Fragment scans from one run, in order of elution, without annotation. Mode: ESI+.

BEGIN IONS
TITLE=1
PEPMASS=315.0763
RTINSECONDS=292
91.0437 13
107.0476 17
109.0574 18
117.9534 19
120.0410 100
120.8915 7
121.0874 7
139.8342 6
155.0757 11
167.8052 7
191.9325 13
257.0944 28
271.0247 10
282.1079 11
282.2364 10
289.0593 17
299.2289 14
313.2836 9
END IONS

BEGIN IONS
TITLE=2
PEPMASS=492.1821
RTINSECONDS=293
115.0482 16
117.0612 11
119.0460 9
122.0311 8
160.0486 10
267.0811 9
287.1367 10
299.1299 39
313.2827 9
315.0983 7
316.1534 80
317.1865 11
354.1059 23
372.0140 9
439.0811 10
477.8138 9
490.1208 8
492.1790 100
END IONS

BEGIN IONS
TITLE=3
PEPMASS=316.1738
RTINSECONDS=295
80.0917 2
91.0427 5
96.0700 6
99.0717 2
104.0679 8
112.1024 5
120.0451 17
137.0580 8
144.0972 4
173.0645 7
249.0675 6
267.0769 7
271.0985 6
278.0100 5
281.2232 8
313.3541 1
314.1422 7
316.1747 100
END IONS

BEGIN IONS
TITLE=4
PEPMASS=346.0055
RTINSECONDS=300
95.0692 7
97.0725 19
98.0677 9
99.0822 9
111.0919 35
112.0979 83
115.9758 11
133.9942 8
258.0240 10
285.0274 11
300.0257 8
302.0132 100
303.0136 13
304.0206 9
328.1713 13
340.1166 10
344.0883 10
344.2120 11
END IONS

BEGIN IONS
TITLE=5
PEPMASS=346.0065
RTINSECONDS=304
95.0613 25
98.0775 20
99.9511 11
103.0387 11
107.0435 14
108.0376 16
110.9685 11
111.0863 30
112.1003 100
115.1187 14
131.9697 14
258.0408 25
259.0251 11
284.1617 13
301.0265 21
302.0197 97
303.0129 12
346.0023 32
END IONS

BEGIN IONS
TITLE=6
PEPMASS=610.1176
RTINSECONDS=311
91.0439 11
101.0668 8
107.0738 9
112.0952 19
113.1246 8
129.0639 7
130.0500 47
131.0637 8
147.0707 10
157.0889 8
252.1340 8
265.1158 100
266.1310 11
293.0953 8
302.0130 16
346.0086 51
347.0053 14
579.8602 8
END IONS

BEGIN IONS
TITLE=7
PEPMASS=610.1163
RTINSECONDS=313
92.0522 5
99.0808 4
101.0671 5
129.0811 5
130.0478 43
185.0925 4
265.1169 100
266.1136 8
302.0223 6
308.0360 4
316.2189 5
340.1066 4
341.1143 4
346.0102 20
346.1190 6
347.0186 9
380.1477 6
385.1742 5
END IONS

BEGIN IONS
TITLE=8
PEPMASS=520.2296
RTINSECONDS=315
91.0526 4
105.0678 3
115.0619 4
137.0601 12
143.0426 4
151.0742 6
282.1301 3
287.1062 3
301.1484 3
313.1467 7
327.1999 100
328.2049 17
341.1712 4
344.1844 94
345.1856 32
346.1910 6
368.1337 28
369.1406 4
END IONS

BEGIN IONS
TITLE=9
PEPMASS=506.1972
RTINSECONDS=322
115.0537 7
122.0336 1
130.0482 3
131.0488 2
137.0609 4
143.0527 3
151.0745 4
178.0869 3
282.1200 2
298.1120 2
313.1419 29
314.1466 3
330.1704 63
331.1722 14
332.1768 2
354.1202 14
355.1248 3
506.2025 100
END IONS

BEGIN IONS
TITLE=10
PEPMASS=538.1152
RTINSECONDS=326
269.9987 42
271.0032 36
271.9982 69
273.0056 26
274.0008 8
293.0866 7
343.0884 79
344.0957 38
345.0886 100
346.0948 33
347.0883 6
360.1226 5
363.1603 5
421.9832 11
463.0283 12
465.0306 21
536.1248 46
538.1137 45
END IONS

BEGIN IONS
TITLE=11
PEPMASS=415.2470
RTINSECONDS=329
98.9940 25
103.0369 30
106.0540 16
112.0112 28
125.0027 100
126.0127 89
127.0059 18
127.9799 21
129.0157 21
133.0889 15
261.0627 27
285.0247 21
288.0645 21
302.1252 25
324.0309 18
327.0714 27
334.2114 21
396.0471 16
END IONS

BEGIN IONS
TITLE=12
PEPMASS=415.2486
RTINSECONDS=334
103.0364 100
104.0400 5
124.9999 6
126.0092 5
133.0877 9
147.0610 4
279.1438 8
295.1692 12
296.1808 4
297.1454 10
323.1638 28
342.1620 5
353.1840 16
354.2027 4
371.2276 5
399.1805 8
400.1879 5
415.2477 4
END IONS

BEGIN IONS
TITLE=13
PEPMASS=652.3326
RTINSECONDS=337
133.0878 3
371.2318 3
415.2541 2
459.2795 100
460.2819 24
461.2864 3
652.3367 31
END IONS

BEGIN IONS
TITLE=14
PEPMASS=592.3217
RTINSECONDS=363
103.0375 100
104.0412 4
133.0852 13
279.1447 16
297.1574 5
323.1691 22
341.1833 5
367.1920 12
411.2262 6
429.2264 4
455.2481 4
471.2677 4
529.2842 27
530.2876 5
547.3209 4
575.2883 71
576.2923 16
592.3163 93
END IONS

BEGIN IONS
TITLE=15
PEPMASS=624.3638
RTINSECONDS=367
103.0364 58
104.0401 4
133.0835 14
279.1436 4
309.1907 5
323.1683 7
353.2152 4
367.1950 6
411.2226 3
559.3319 4
561.3107 4
569.3079 5
587.3282 4
605.3365 100
606.3419 39
607.3398 12
622.3626 91
624.3705 10
END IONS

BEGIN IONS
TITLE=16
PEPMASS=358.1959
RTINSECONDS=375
103.0391 2
107.0500 9
108.0527 2
115.0466 2
121.0601 2
133.0820 2
135.0444 2
151.0767 10
158.0749 2
206.1205 2
281.1108 4
296.1421 2
297.1171 2
315.1597 4
327.1565 24
328.1676 5
329.1770 2
358.1999 100
END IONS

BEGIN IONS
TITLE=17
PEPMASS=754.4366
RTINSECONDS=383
103.0372 16
104.0394 2
133.0865 3
279.1385 2
309.1753 1
315.0781 1
323.1711 1
367.1913 1
397.2308 1
411.2188 2
455.2449 1
485.3189 1
529.3138 1
737.4141 31
738.4195 13
739.4275 3
752.4055 1
754.4391 100
END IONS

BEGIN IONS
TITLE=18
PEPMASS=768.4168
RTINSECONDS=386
103.0365 34
104.0455 1
279.1423 1
323.1690 2
339.1913 1
367.1890 2
411.2103 1
455.2458 2
499.2733 1
517.3022 1
529.2717 1
544.3051 2
631.3484 1
705.3816 2
751.3954 14
752.3903 6
753.3960 2
768.4194 100
END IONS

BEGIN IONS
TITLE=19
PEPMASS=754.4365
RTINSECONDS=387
103.0354 20
104.0389 5
133.0831 5
293.1036 3
309.1890 3
310.1864 4
323.1692 3
353.2118 4
397.2389 4
427.2400 4
455.2444 3
518.1040 3
543.3004 4
737.4195 35
738.4141 10
751.3678 4
752.4514 3
754.4404 100
END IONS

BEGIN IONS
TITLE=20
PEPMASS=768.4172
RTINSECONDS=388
103.0365 33
104.0367 2
131.0626 2
133.0842 1
279.1333 1
323.1578 2
324.1831 1
341.1952 1
367.1998 2
383.2178 2
411.2447 1
455.2587 1
499.2739 2
543.3064 1
705.4053 2
751.3953 13
752.4026 8
768.4236 100
END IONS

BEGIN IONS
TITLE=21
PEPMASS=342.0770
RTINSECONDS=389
103.0335 24
261.0899 12
262.0984 33
270.0439 11
279.0570 9
296.0514 13
297.0602 95
297.1842 10
298.0663 19
299.0517 36
300.0319 8
311.1204 8
315.0556 10
316.0853 10
324.0684 38
325.0584 18
326.0613 17
342.0812 100
END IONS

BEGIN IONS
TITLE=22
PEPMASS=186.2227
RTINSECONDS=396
95.9062 2
121.0835 7
130.1570 100
131.1619 11
END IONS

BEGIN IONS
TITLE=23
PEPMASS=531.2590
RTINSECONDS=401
103.0406 100
104.0370 6
105.0689 6
106.0299 6
115.0907 6
279.1490 11
295.1736 6
299.0311 7
317.1545 6
323.1882 6
339.0845 8
346.0153 8
359.0511 9
427.2108 8
485.2506 8
494.1689 7
510.2012 6
517.2790 11
END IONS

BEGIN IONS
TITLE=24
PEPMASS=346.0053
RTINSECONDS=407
95.0508 20
99.0851 17
108.0592 9
109.0395 13
111.0869 25
112.0993 34
113.1003 21
133.9831 9
140.0450 9
258.0294 21
279.0591 12
302.0244 100
303.0320 12
325.0649 12
326.0653 53
327.0681 15
329.2267 8
344.0738 46
END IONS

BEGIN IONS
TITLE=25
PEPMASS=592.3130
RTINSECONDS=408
103.0363 95
147.0616 7
191.0919 4
279.1488 15
323.1713 22
324.0720 6
339.1721 6
342.0814 4
343.1604 18
367.2002 11
385.2077 8
455.2445 10
473.2661 7
517.2918 7
529.2970 23
575.2858 61
576.2944 14
592.3193 100
END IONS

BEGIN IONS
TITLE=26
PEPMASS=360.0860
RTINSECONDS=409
117.0565 2
123.0231 3
247.0409 2
258.0471 2
259.0458 2
260.0424 2
273.0562 29
274.0674 3
275.0584 5
287.0865 3
299.0689 2
302.0212 1
315.0746 1
331.0591 4
332.0844 2
343.0726 2
358.2072 3
360.0907 100
END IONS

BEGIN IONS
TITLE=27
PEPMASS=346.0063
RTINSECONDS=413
97.0745 13
99.0935 10
99.9500 11
101.9507 12
111.0870 26
112.1033 56
113.0998 12
134.0161 10
258.0328 22
272.0458 12
278.0470 14
283.0720 11
297.0265 11
302.0191 100
303.0259 29
326.0617 52
327.0568 20
344.0766 76
END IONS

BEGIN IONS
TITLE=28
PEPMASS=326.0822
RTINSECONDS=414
102.0444 2
103.0411 1
128.0478 1
129.0532 2
249.0825 1
250.0895 1
258.0501 1
260.0435 1
276.0913 1
285.0532 2
286.0558 1
289.0528 2
290.1079 3
291.1149 13
292.1195 2
307.0464 1
309.0528 1
326.0852 100
END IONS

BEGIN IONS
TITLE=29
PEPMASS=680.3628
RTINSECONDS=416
98.9968 3
103.0359 32
279.1218 3
293.0864 5
302.0101 6
323.1625 13
326.0779 8
347.0225 6
411.2156 4
412.2397 4
440.3107 3
458.3097 3
500.2608 5
561.3188 4
617.3318 12
663.3438 26
664.3350 4
680.3660 100
END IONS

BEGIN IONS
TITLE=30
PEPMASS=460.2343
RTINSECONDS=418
103.0354 100
112.0935 4
119.0681 3
279.1459 3
297.1553 8
302.0207 6
323.1639 9
339.2023 19
341.1772 6
346.0011 9
367.1979 6
385.1947 5
397.1996 29
399.1960 3
415.2192 4
443.2071 23
444.2074 4
460.2346 9
END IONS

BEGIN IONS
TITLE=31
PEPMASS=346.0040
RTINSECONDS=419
95.0519 10
97.0716 20
98.9747 10
99.0839 17
112.0966 51
127.9782 14
258.0207 24
259.0297 16
260.0300 12
261.0128 11
298.1371 12
302.0244 100
302.1559 11
303.0217 35
304.0159 11
321.9193 11
327.1743 12
344.1014 10
END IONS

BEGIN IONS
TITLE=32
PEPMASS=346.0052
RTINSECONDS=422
95.0554 15
96.0552 14
97.0696 59
99.0840 27
101.9619 15
112.0976 38
113.0961 16
116.9832 21
124.0730 15
184.0423 19
204.0528 14
258.0208 66
285.0272 14
286.0507 14
300.0198 16
302.0186 100
303.0283 33
344.1033 29
END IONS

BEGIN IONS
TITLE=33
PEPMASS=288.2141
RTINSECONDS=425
127.1112 7
129.0805 7
143.0580 7
148.9651 4
156.0648 9
259.0653 12
288.2145 100
END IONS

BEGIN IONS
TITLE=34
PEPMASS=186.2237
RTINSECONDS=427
99.0746 6
107.0666 8
108.0887 5
128.1387 17
130.1570 100
131.1596 7
137.0160 7
142.9734 6
186.2231 24
END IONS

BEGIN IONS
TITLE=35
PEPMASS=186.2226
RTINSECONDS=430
100.0605 2
106.0576 10
107.0678 5
128.1407 20
130.1554 100
131.1543 11
137.0177 4
186.2187 22
END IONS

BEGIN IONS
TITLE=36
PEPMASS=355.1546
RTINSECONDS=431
98.0941 99
103.0372 75
105.0337 100
106.0394 30
107.0816 62
111.0369 10
132.0596 49
272.8656 31
281.7316 7
290.7284 10
297.0910 41
297.2031 49
299.1939 25
303.1583 23
305.8427 20
309.2099 56
310.2064 49
339.2456 36
END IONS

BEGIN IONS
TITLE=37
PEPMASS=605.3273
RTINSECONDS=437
125.0097 3
134.0824 4
263.0794 4
284.1488 4
301.1428 6
302.0049 7
315.0984 5
315.8958 4
339.1571 6
341.9906 3
345.9893 5
349.1519 3
357.1784 100
358.1861 37
481.2543 7
511.0963 3
527.8151 4
540.2166 4
END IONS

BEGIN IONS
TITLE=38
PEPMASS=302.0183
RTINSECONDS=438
270.7475 100
275.1057 54
283.0418 38
285.1522 95
286.7449 36
300.2329 87
302.0203 54
END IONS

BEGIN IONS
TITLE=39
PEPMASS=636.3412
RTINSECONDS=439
103.0348 56
104.0370 6
122.0825 5
133.0881 6
255.9285 5
279.1400 9
280.1455 5
293.0951 90
323.1772 6
341.1672 8
367.1951 6
429.2268 7
471.2697 5
499.2911 6
573.3142 16
619.3176 36
620.3171 20
636.3372 100
END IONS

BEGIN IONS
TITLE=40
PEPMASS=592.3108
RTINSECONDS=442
103.0357 74
107.0702 10
279.1492 16
302.0122 6
323.1632 6
342.1723 6
343.1688 8
346.0078 8
367.1914 19
385.1995 6
411.2236 11
499.2908 6
517.2911 11
529.2791 21
530.2992 7
575.2934 48
576.3179 10
592.3110 100
END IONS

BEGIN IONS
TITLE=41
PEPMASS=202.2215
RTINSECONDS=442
100.1128 100
101.1097 22
113.8960 8
128.1369 26
142.1588 65
END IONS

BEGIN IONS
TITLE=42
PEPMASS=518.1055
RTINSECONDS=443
168.0663 7
270.0565 5
277.0518 7
295.2659 5
296.0508 6
297.0525 21
299.0506 8
324.0708 81
325.0700 19
326.0747 18
337.2461 10
342.0819 48
344.0826 15
346.0009 12
462.2655 18
463.2704 9
464.2589 6
518.1103 100
END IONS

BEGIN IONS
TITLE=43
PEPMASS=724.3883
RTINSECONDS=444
102.0480 9
147.0580 10
167.0257 9
293.0934 13
323.1736 8
345.9744 12
365.8670 9
367.1976 9
377.1275 13
455.2335 12
468.2349 9
543.7691 10
578.2304 8
647.0322 12
688.6510 9
691.0152 29
705.2955 9
724.3896 100
END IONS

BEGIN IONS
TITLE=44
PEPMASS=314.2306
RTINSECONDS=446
102.0786 4
106.0562 4
120.0739 3
123.1476 6
130.1554 5
139.0551 4
255.1494 10
256.2239 4
269.0936 3
271.0832 4
281.0833 2
287.1344 10
288.1082 3
294.6792 4
297.1315 3
298.1407 4
312.2096 4
314.2317 100
END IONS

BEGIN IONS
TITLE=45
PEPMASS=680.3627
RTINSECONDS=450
103.0353 28
160.0643 6
292.2534 7
304.1138 7
313.2365 6
317.1349 7
323.1780 8
371.2496 7
414.0545 7
473.2443 11
474.2578 7
562.1401 7
562.3214 7
617.3317 10
663.3416 30
664.3460 14
665.3510 7
680.3649 100
END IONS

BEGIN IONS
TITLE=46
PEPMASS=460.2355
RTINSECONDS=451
103.0368 100
104.0387 10
117.0887 5
126.0097 5
147.0607 15
279.1375 14
280.1482 5
295.1647 11
302.0043 13
313.1932 7
323.1599 5
346.0088 13
351.1932 5
367.1989 10
397.2083 24
443.2107 17
444.2025 15
460.2389 11
END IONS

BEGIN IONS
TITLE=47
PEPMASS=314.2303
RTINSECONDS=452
95.0902 2
105.0620 2
108.0687 2
111.0423 3
144.1013 2
208.2565 3
229.1105 1
255.1676 3
256.1542 3
269.1376 3
271.0906 2
272.2384 1
287.1336 4
301.1441 1
312.2279 3
312.6833 1
314.2296 100
END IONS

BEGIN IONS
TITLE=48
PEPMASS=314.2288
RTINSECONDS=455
91.0495 5
97.0663 7
103.0301 4
110.9862 5
112.0387 3
113.0451 5
115.0619 6
121.1031 7
137.0922 5
141.0141 5
162.0811 5
238.1409 2
257.0672 6
287.1578 3
294.2354 5
297.1259 6
301.2184 5
314.2281 100
END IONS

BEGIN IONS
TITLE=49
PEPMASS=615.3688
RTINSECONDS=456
105.0751 4
107.0911 3
119.0869 3
129.0935 4
349.2897 8
367.2985 15
368.3001 5
385.3092 100
386.3141 21
387.3264 4
403.3176 52
404.3212 15
421.3354 3
543.3280 6
561.3397 10
579.3423 9
580.3406 3
613.2635 4
END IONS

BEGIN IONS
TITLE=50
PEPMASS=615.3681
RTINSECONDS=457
105.0653 5
107.0856 4
109.1055 4
121.1039 4
323.2670 4
349.2904 7
367.2943 17
368.3022 5
383.2964 3
385.3083 100
386.3112 27
387.3095 4
403.3227 53
404.3179 21
543.3276 3
561.3416 7
562.3456 4
579.3528 6
END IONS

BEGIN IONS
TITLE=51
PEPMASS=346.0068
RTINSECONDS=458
95.0783 6
97.0657 16
98.0784 10
111.0945 7
111.9782 6
112.0972 66
113.0990 6
115.9762 7
116.9771 6
129.0024 6
131.9707 6
164.0608 7
258.0263 15
290.0923 6
301.0146 5
302.0157 100
303.0211 20
327.1245 7
END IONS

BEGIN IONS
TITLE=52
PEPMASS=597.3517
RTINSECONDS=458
98.9780 8
119.0964 9
121.0915 13
127.0937 9
293.0891 13
349.2882 18
367.2996 17
385.0329 8
385.3073 100
386.3156 55
436.2721 8
481.2434 9
525.3012 9
543.3336 21
544.3367 12
561.3427 72
562.3521 21
562.4943 8
END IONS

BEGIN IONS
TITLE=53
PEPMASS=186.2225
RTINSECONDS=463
115.0529 11
130.0762 6
130.1554 100
186.2243 28
END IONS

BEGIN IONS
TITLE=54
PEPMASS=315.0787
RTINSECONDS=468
85.0219 8
105.0566 8
117.0922 7
143.0737 5
222.1081 5
255.1343 4
256.9163 2
257.2076 2
269.1245 6
276.1350 7
277.0051 2
279.1544 6
288.1497 5
298.2996 4
298.9404 3
299.0993 5
313.0208 2
315.0781 100
END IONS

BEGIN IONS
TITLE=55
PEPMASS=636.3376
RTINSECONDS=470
103.0358 50
104.0569 17
132.0629 24
160.0551 15
279.1387 12
293.0969 54
293.1969 11
294.1021 11
323.1608 10
341.1904 10
346.0394 11
367.2113 19
368.1861 12
411.2107 14
461.3206 26
573.3223 38
619.3006 69
636.3359 100
END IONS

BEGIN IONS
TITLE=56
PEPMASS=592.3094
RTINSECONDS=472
103.0350 100
104.0363 18
105.0852 10
126.0492 10
147.1478 11
279.1390 23
280.0426 11
323.1612 37
360.0743 10
367.1958 10
368.0489 10
368.1976 13
381.3215 12
429.2163 10
471.2796 11
529.2773 32
529.4165 10
575.2931 54
END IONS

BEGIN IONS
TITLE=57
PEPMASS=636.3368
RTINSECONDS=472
103.0357 64
114.0591 8
293.0929 100
301.1549 8
315.1745 10
316.1334 9
323.1636 10
324.1761 10
411.1990 19
424.4113 9
432.4465 8
444.3505 9
455.2407 12
461.3177 12
473.2632 8
619.3307 55
620.3256 11
636.3431 83
END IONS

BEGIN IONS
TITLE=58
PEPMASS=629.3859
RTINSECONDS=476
107.0791 9
281.2289 9
363.2965 10
381.3102 90
382.3167 44
383.2980 8
385.3121 13
399.3257 100
400.3223 32
403.3160 10
417.3351 62
418.3372 13
543.3397 8
557.3461 19
558.3558 8
575.3574 21
576.3406 15
594.3516 8
END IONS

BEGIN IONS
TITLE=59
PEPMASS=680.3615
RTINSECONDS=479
103.0329 25
104.0303 11
111.0867 9
112.1073 12
235.1176 9
279.1409 12
284.1296 10
323.1758 16
328.1356 11
341.1734 13
346.0010 12
349.1920 10
385.2163 11
543.2872 14
586.8043 10
614.6688 11
663.3422 48
680.3653 100
END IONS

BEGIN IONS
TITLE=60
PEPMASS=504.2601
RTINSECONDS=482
103.0342 100
104.0370 7
133.0856 6
274.0765 11
279.1428 6
291.1175 6
293.1379 9
321.1465 8
323.1571 10
345.9875 8
351.1152 6
367.1899 9
368.2571 6
379.9167 7
385.2077 6
441.2471 24
470.1950 6
487.2323 16
END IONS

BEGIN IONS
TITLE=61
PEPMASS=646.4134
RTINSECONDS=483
121.0994 13
301.1124 11
346.0089 21
363.3179 10
381.3134 88
382.3152 27
397.3291 11
399.3254 100
400.3191 38
415.3050 12
417.3316 78
418.3316 30
557.3391 20
575.3600 35
576.3533 21
593.3615 28
611.3715 19
629.4044 11
END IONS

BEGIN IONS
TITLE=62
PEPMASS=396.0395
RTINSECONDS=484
94.9619 14
95.0328 8
103.0698 33
158.0353 44
254.0496 14
265.8184 15
277.0220 16
297.1378 31
312.0000 49
323.2328 31
329.1796 28
366.3290 21
379.1939 23
379.2997 100
394.1125 30
END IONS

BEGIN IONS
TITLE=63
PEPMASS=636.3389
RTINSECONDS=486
103.0366 83
114.0508 16
132.0615 19
289.1132 11
293.0905 60
300.1544 9
323.1601 13
367.1721 14
404.4895 8
411.1969 17
445.7953 8
498.0685 9
539.4009 8
571.2114 9
619.3085 41
621.3139 9
626.4294 8
636.3386 100
END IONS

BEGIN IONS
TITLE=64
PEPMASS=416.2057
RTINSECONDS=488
98.0146 10
101.0111 8
103.0381 100
113.0502 6
123.0734 7
151.1420 9
173.1305 7
265.0016 7
277.1284 8
279.1547 11
295.1852 8
296.2642 6
297.1594 6
321.2267 6
323.1473 13
353.1762 33
397.2198 7
414.2840 11
END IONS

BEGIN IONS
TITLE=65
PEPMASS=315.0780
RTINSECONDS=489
91.0507 11
103.0095 2
113.1020 11
118.0211 11
149.0983 9
235.9363 2
257.1461 8
278.1784 8
297.1105 7
297.2342 9
315.0822 100
END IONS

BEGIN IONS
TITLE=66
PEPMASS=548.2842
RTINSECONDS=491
103.0343 100
105.0711 11
112.0974 9
148.0717 11
297.1505 21
323.1721 23
367.1800 9
371.1129 9
383.2276 16
411.2308 16
414.3185 15
427.2637 11
429.2175 17
485.2677 38
531.2719 52
532.2685 25
533.2424 10
548.2828 62
END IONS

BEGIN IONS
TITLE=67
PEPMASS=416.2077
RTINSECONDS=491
103.0363 100
104.0382 12
105.0385 7
119.0658 8
121.0625 8
126.0084 17
285.1241 7
297.1476 9
309.0692 7
319.0721 8
323.2946 7
341.1721 7
353.1830 24
354.1802 8
371.1977 8
399.1764 19
400.1976 8
414.2865 6
END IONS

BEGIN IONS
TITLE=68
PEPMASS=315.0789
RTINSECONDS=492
90.9920 2
91.0534 7
107.0780 8
167.1102 2
197.9550 9
244.0401 6
255.9494 2
262.0067 4
269.1258 7
272.8336 1
273.0866 12
297.2118 6
299.1097 5
315.0749 100
END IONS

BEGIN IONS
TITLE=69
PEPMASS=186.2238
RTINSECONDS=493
99.0056 17
129.8623 6
130.1616 100
131.0408 7
END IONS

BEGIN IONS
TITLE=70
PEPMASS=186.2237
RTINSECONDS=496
130.1587 100
131.1731 20
135.0891 16
186.2211 31
END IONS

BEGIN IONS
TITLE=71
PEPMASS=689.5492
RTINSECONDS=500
124.9994 64
250.1463 65
255.2800 41
293.0915 47
343.2588 70
344.0084 38
346.0035 46
347.0215 100
385.3607 41
404.9570 44
428.1380 47
452.9711 38
472.0457 53
523.9951 44
532.1591 40
647.0281 69
671.2945 42
687.5070 38
END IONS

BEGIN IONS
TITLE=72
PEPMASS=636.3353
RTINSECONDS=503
102.0563 9
103.0349 44
124.9998 10
133.0826 9
293.1013 74
294.0952 13
329.1450 11
367.2017 11
371.1055 10
399.0390 9
411.2224 17
503.9783 9
573.3139 17
616.2435 11
619.3152 39
620.3716 14
634.2737 15
636.3395 100
END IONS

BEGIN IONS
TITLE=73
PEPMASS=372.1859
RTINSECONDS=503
103.0348 100
104.0414 7
126.0963 9
148.0658 7
279.1409 31
283.2009 9
290.0597 7
299.0286 8
299.1818 9
309.1570 55
310.0514 9
313.0672 8
324.1337 12
338.0582 7
355.0465 7
355.1577 9
356.0543 18
370.1000 17
END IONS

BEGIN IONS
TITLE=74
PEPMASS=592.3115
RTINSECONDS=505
103.0295 21
133.0818 4
136.0749 5
323.1780 7
343.1689 100
344.1676 23
345.1713 5
346.0090 4
390.0113 7
397.3178 3
466.2297 7
467.2453 10
468.2452 4
529.2711 4
530.2894 4
575.3081 5
576.2949 8
582.7366 3
END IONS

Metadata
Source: Homo sapiens
Instrument: micrOTOF-Q II
Title: Study on the metabolomics and lipidomics approach of cells infected by SARS-CoV-2 virus
